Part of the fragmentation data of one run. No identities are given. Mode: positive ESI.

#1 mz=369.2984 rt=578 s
369.2974	999
184.9465	119
169.0838	112
193.9916	112
306.8586	102
211.0008	99
149.1324	95
306.8871	95
151.0779	89
170.0752	85
254.8851	78
361.1593	75
293.0701	72
333.9096	72

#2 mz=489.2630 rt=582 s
489.2604	999
185.0197	115
454.1208	86
371.0281	75
439.8150	75
275.7211	73
420.3286	73
431.3819	73
450.8188	66
487.3095	66
327.1602	62
426.1490	60
400.3208	57
223.8476	51

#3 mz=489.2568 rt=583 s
489.2620	999
405.2730	82
440.8741	78
487.2833	74
390.8592	72
229.0922	68
288.9224	68
322.3474	68
444.2497	66
469.8398	66
327.2343	64
408.3545	64
347.2454	62
374.8157	62

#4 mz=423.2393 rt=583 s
423.2398	999
367.1784	250
414.2399	200
353.1615	155
273.0990	137
253.1099	110
339.3896	110
221.0800	107
372.1685	104
389.9000	101
246.0931	98
286.9839	98
368.1795	98
152.0673	95

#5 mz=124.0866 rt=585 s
124.0859	999
123.0901	138
124.0389	116
124.1125	49

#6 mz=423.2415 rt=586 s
423.2400	999
367.1803	593
317.1828	540
284.1276	359
273.1050	315
285.1329	301
298.1090	287
335.1876	287
97.0242	263
375.2119	249
285.1082	239
205.0796	215
287.1234	205
267.1454	186

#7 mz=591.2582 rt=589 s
591.2595	999
487.2440	111
531.2465	76
589.2430	47
488.2440	43
444.2250	42
472.2264	40
532.2418	31
474.2410	28
473.2317	27
504.2407	26
533.2405	25
446.2367	23
503.2417	22

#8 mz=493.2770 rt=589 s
493.2842	999
444.2384	596
444.7411	507
316.1211	290
285.0796	236
287.1241	212
156.0332	207
403.2755	202
407.7361	187
101.0223	182
312.1049	182
269.1069	177
409.8406	177
267.0942	172

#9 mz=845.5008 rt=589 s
845.5024	999
759.4401	257
578.3044	211
760.4222	119
591.3243	115
579.3138	94
618.7392	88
185.0424	84
519.2979	72
843.4885	72
361.2112	70
373.1143	70
270.3025	64
625.3327	64

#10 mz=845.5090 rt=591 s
845.5073	999
243.0880	185
637.3591	141
759.4384	135
186.0629	132
563.2810	127
685.3640	105
770.1879	99
373.1249	97
578.3086	97
357.1478	88
567.2984	88
842.7475	88
626.7615	86

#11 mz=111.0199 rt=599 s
97.0095	999
106.0150	417
88.0032	407
98.0109	175
87.0038	167
100.0130	160
109.0140	157
109.0351	144
111.0198	142
88.0216	136
79.0202	88
99.0167	88
101.0047	85
105.0196	72

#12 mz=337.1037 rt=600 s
337.1031	999
335.1775	737
241.2119	380
316.0663	196
306.1313	141
95.0782	129
261.0638	129
278.8275	125
294.9099	121
272.8802	118
287.9192	114
308.9052	114
109.0271	110
199.1750	110

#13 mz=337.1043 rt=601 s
335.1792	999
337.1062	425
241.2158	264
261.0590	140
162.9122	109
204.0311	106
185.0127	103
267.0737	100
321.3757	88
251.1452	85
299.1458	82
81.0669	79
303.1221	79
335.2939	79

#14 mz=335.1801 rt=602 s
335.1794	999
261.0629	210
203.0271	164
317.2831	153
301.7234	139
279.0270	125
327.3603	103
185.0136	96
294.8789	93
262.1589	89
151.1506	82
256.8697	82
81.0697	78
221.0368	75

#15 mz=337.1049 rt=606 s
337.1011	999
335.2288	476
331.2121	228
299.2071	193
314.1946	126
335.1803	99
80.9979	96
141.1576	93
100.8914	91
173.0413	82
331.7103	82
308.1749	79
308.8774	76
218.9702	70

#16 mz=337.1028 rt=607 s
337.1032	999
335.2184	372
331.2122	300
330.9351	159
167.0622	145
310.2527	141
318.2924	141
308.1698	127
269.0077	109
281.8934	109
270.1061	104
332.8867	104
130.0187	100
223.0315	100

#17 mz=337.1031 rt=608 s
337.1004	999
335.2187	430
331.2092	326
297.3228	242
111.1143	218
309.0046	183
220.1977	173
315.8830	168
263.8863	158
270.2428	148
272.0559	148
277.8533	143
203.1779	134
195.0553	129

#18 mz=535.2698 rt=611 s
535.2700	999
447.2148	108
434.2017	81
507.2459	70
435.2497	68
463.2824	62
420.2293	58
433.2043	50
419.2212	44
391.1838	43
221.1214	42
380.8506	40
418.6976	40
521.3818	40

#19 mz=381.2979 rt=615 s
381.2950	999
360.2493	121
373.2765	107
363.7529	100
231.1522	96
325.2411	96
341.3665	96
379.2858	90
147.0015	86
330.8846	83
273.0428	79
282.0890	79
323.2390	76
123.1159	72

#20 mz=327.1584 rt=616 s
327.1630	999
239.0667	470
297.1068	407
284.2904	285
213.0565	235
259.0994	194
285.1070	185
213.2418	149
241.0499	149
229.0772	145
271.0930	140
214.0538	136
117.0910	131
231.0319	131

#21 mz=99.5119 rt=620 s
97.0070	999
88.0052	564
98.0086	268

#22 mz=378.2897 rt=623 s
378.2902	999
359.2461	158
341.3065	99
223.0472	69
149.0152	64
245.1595	64
131.0008	59
341.2320	59
342.2422	45
267.2721	38
112.0274	37
359.3323	32
306.8781	29
359.3152	25

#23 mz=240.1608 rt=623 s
217.1451	999
226.1503	524
167.0220	399
131.0014	380
149.0124	354
208.1394	110
229.1527	108
227.1485	106
83.0833	99
223.8029	95
199.1347	82
185.0351	78
233.9391	76
198.2209	69

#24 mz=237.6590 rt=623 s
226.1506	999
217.1452	481
149.0114	453
130.9994	229
208.1395	145
86.9737	118
167.0250	113
210.8938	69
236.1537	67
119.0708	55
97.1013	48
111.1153	48
85.1031	46
233.9120	40

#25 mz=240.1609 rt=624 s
226.1512	999
217.1454	633
149.0111	537
167.0211	465
131.0006	320
208.1456	107
229.1528	66
171.0193	60
218.1425	60
97.1000	59
106.0335	58
208.0936	56
225.9547	56
100.9897	55

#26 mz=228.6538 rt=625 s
175.0391	999
226.1515	483
159.0422	392
214.0605	358
217.1465	306
187.0402	239
213.0537	215
186.9847	191
213.0399	167
214.1030	163
211.0811	158
218.1536	148
129.0695	143
164.0611	143

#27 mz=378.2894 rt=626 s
378.2891	999
359.2501	188
341.3001	117
359.3170	105
341.2336	97
267.2700	79
112.0291	76
223.0520	61
342.3214	57
108.9556	52
131.0023	49
266.0858	41
259.0961	40
330.9179	35

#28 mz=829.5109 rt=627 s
829.5076	999
743.4356	689
744.4379	323
465.2055	99
519.2949	95
745.4395	95
811.5016	81
825.9645	72
507.4045	59
243.0859	52
520.3044	41
613.4786	39
742.4149	38
746.4684	35

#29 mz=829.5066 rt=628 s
743.4340	999
829.5058	854
744.4382	544
465.2096	325
519.2950	177
811.4924	113
745.4415	100
520.2900	83
825.9548	69
466.2251	68
746.4337	58
147.1161	55
507.3994	54
243.0812	52

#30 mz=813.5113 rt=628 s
813.5147	999
519.2954	97
535.2914	85
520.2983	41
612.4609	32
810.5240	22
243.0791	20
613.4805	18
743.4320	18
369.2671	16
185.0430	15
392.3117	15
810.9993	15
553.2662	14

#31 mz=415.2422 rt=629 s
406.2399	999
406.7427	672
317.1811	283
333.1731	214
335.1827	148
336.1979	112
276.1283	108
177.0058	92
259.2002	92
334.1711	89
133.1022	83
392.2135	81
406.3942	81
381.1824	79

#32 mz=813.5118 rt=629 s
813.5113	999
519.2958	90
336.2627	38
612.4709	33
243.0820	29
613.4703	27
520.3154	24
335.2545	21
147.1197	18
333.1784	17
535.2860	16
335.1929	16
743.4391	16
810.5186	15

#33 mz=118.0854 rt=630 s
118.0843	999
107.0175	137
94.9453	59
96.9947	56
98.8542	56
95.0242	51
93.9454	27

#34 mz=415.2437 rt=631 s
406.2355	999
335.1918	448
317.1764	262
259.2069	259
406.1874	253
406.7318	205
415.2459	189
373.2126	158
119.0834	132
318.7070	127
325.2065	121
331.1416	110
158.9969	104
151.0792	101

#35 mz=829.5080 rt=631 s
829.5108	999
827.4830	494
743.4255	402
825.9752	126
811.5025	121
465.2132	112
519.2911	80
620.2198	73
826.4849	73
744.4073	68
744.4452	68
739.5148	64
812.0930	64
95.0875	62

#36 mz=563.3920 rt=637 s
563.3918	999
251.1255	126
307.1562	75
475.7514	65
560.3796	53
560.3138	48
87.0434	41
399.2310	41
507.5104	41
212.1413	39
95.0832	38
145.0918	38
561.3798	38
498.3015	35

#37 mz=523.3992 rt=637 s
523.4002	999
193.1213	555
211.1323	354
133.1014	296
267.1600	296
460.9954	197
90.9783	136
153.0029	136
331.0793	132
212.1357	123
299.9109	119
305.0884	119
379.3231	119
453.7736	119

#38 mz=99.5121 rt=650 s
97.0084	999
88.0031	690
96.9866	309
97.1335	278
97.9929	124

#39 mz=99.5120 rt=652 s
87.9900	999
79.0177	888
97.0102	805
88.0053	694

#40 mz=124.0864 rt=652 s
124.0858	999
123.0913	104
124.0424	30
123.9672	11

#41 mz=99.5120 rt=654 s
97.0083	999
88.0029	361
83.0873	129
89.1015	110

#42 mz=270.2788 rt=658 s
270.2821	999
267.1133	96
145.0171	92
238.1142	86
99.1222	82
248.9070	79
194.9103	75
235.1903	75
167.0752	72
252.2636	72
229.0880	65
266.7047	51

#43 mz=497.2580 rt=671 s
335.1507	999
336.1532	546
337.1410	488
332.1530	465
225.0387	373
189.0040	319
495.7534	307
91.0379	280
497.2570	273
140.9869	234
169.0109	234
336.2643	219
353.1130	211
127.0386	196

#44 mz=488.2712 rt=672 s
488.2730	999
335.1898	390
317.1819	278
349.1492	80
228.0544	62
318.1847	55
189.0095	50
191.0217	46
101.0760	45
133.0975	44
177.0081	44
358.1505	43
245.1055	42
85.0277	39

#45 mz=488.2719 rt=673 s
488.2716	999
335.1919	332
317.1743	89
203.0573	72
315.1289	68
336.1958	67
189.0148	54
349.6574	51
202.8595	47
309.1815	46
224.8707	44
200.0402	43
249.1069	43
261.2400	43

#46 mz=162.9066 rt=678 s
117.9792	999
162.9097	691
143.9620	339
125.9806	214
144.9797	182
145.9549	176
148.9502	170
153.9453	170
116.9590	151
147.9717	151
108.0437	132
134.9785	132
136.9810	126
155.0130	126

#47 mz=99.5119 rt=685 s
97.0099	999
99.5125	999
98.0065	764
88.0016	369
90.5064	311
97.5116	201

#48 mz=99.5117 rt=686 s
97.0084	999
98.0088	339
89.0010	330

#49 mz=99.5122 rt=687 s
97.0101	999
98.0072	719
99.5131	579
88.5034	541
90.4983	233

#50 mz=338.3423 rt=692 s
338.3461	999
149.1311	239
135.1182	154
100.0456	149
115.9602	149
336.3289	139
326.2083	129
126.0160	119
99.0694	114
100.0706	109
203.0185	109
321.3112	109
209.9069	99
260.1895	94

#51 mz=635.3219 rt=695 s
635.3228	999
561.2878	119
461.2320	68
562.2902	54
447.2207	53
460.2266	51
533.2558	48
563.2997	45
462.2362	24
607.2988	22
535.2617	21
448.2193	19
564.3090	19
459.2145	18

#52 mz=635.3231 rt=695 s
635.3225	999
561.2867	106
562.2928	49
563.2988	46
461.2320	45
460.2238	36
447.2207	31
533.2537	25
462.2339	19
564.3035	16
433.2378	14
445.2031	14
446.2123	14
519.2343	13

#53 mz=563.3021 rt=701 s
563.3018	999
447.2185	111
435.2513	109
535.2852	51
535.3129	39
448.2228	37
434.2513	36
433.2001	28
405.2090	28
507.2754	22
419.2295	21
461.2246	18
561.3294	18
407.2253	17

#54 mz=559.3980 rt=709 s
559.3956	999
247.1314	108
303.1490	101
342.7734	40
504.6863	35
248.1356	34
281.1699	34
432.9414	34
304.1653	32
304.1456	31
335.2574	31
465.0413	31
536.2712	31
556.5575	31

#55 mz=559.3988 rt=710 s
559.4028	999
556.7359	155
252.9184	127
557.8439	113
188.9752	109
329.1312	106
202.1696	99
329.0676	95
331.0587	95
403.0606	85
474.7100	85
248.1197	81
184.8832	78
201.1664	78

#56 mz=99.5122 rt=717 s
97.0092	999
78.9967	147

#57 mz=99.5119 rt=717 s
97.0125	999
88.0045	333
87.0010	324
88.9997	231

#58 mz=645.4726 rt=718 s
645.4716	999
333.1961	95
357.9758	74
643.9540	74
579.1093	72
267.0477	68
611.4636	66
173.1169	63
188.1016	61
452.2799	61
604.4265	61
607.5108	61
184.8909	57
218.1960	55

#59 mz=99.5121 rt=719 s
97.0086	999
97.0993	189
78.9938	178
87.9994	166

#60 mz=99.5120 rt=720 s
97.0089	999
88.0062	250
98.0065	228
96.9243	178
97.1242	107

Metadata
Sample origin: Citrus sinensis
Instrument: maXis 4G
Preparation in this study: Plant tissue extracted with ethanol; LC-MS on a Bruker maXis 4G QTOF, samples run in plates.
Study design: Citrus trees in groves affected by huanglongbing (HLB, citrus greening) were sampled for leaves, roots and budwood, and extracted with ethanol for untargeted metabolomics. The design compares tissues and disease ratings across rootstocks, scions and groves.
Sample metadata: strain: Ruby Red; hlb disease rating: 4; health: Sick; material: Leaf; genotype: rootstock: 897 (Cleo x Flying Dragon Trifoliate)
Data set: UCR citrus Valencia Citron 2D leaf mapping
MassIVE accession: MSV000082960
